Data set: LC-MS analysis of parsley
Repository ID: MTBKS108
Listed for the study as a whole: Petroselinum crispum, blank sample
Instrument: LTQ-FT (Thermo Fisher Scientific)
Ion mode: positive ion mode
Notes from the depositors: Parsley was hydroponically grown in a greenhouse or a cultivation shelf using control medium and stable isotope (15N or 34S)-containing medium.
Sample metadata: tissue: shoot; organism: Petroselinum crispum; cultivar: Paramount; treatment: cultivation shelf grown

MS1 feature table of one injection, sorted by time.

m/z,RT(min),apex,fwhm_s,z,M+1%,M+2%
377.1440,44.29,7.3e4,14,-,-,-
739.2088,44.29,5.0e4,14,-,-,-
274.1285,44.29,4.8e4,14,-,-,-
857.4030,44.29,4.8e4,41,-,-,-
395.1539,44.29,4.5e4,18,-,-,-
309.1333,44.29,4.2e4,23,-,-,-
389.1804,44.34,1.3e5,17,-,-,-
685.4013,44.34,1.2e5,44,-,-,-
339.0924,44.34,8.6e4,44,-,-,-
458.1957,44.34,5.7e4,17,-,-,-
706.2526,44.34,3.7e4,14,-,-,-
333.1904,44.34,3.3e4,25,-,-,-
623.2676,44.34,3.1e4,17,-,-,-
482.2484,44.39,1.2e5,13,-,-,-
689.2274,44.39,5.8e4,14,-,-,-
846.0647,44.39,3.4e4,26,-,-,-
550.3219,44.45,1.5e5,18,-,-,-
699.3790,44.45,1.1e5,53,1,39,-
211.1691,44.45,9.9e4,15,-,-,-
475.2170,44.45,9.1e4,25,-,-,-
476.2122,44.45,7.6e4,22,-,-,-
457.2437,44.45,6.0e4,29,-,-,-
434.1999,44.45,5.6e4,19,-,-,-
693.2770,44.45,4.9e4,32,-,-,-
605.1857,44.45,4.3e4,22,-,-,-
368.5780,44.45,3.8e4,32,-,-,-
776.2384,44.52,1.6e5,16,-,-,-
367.1596,44.52,1.0e5,22,-,-,-
683.2955,44.52,7.4e4,16,-,-,-
485.1283,44.52,7.2e4,19,-,-,-
771.4053,44.52,7.1e4,30,-,-,-
752.2575,44.52,5.9e4,16,-,-,-
384.1863,44.52,5.3e4,16,-,-,-
537.3294,44.52,4.6e4,49,-,-,-
697.3550,44.52,4.0e4,47,-,-,-
399.1657,44.52,2.4e4,26,-,-,-
391.2820,44.52,2.3e4,15,-,-,-
683.3849,44.65,5.0e4,23,-,-,-
686.4065,44.65,4.5e4,26,-,-,-
489.1947,44.65,4.1e4,19,-,-,-
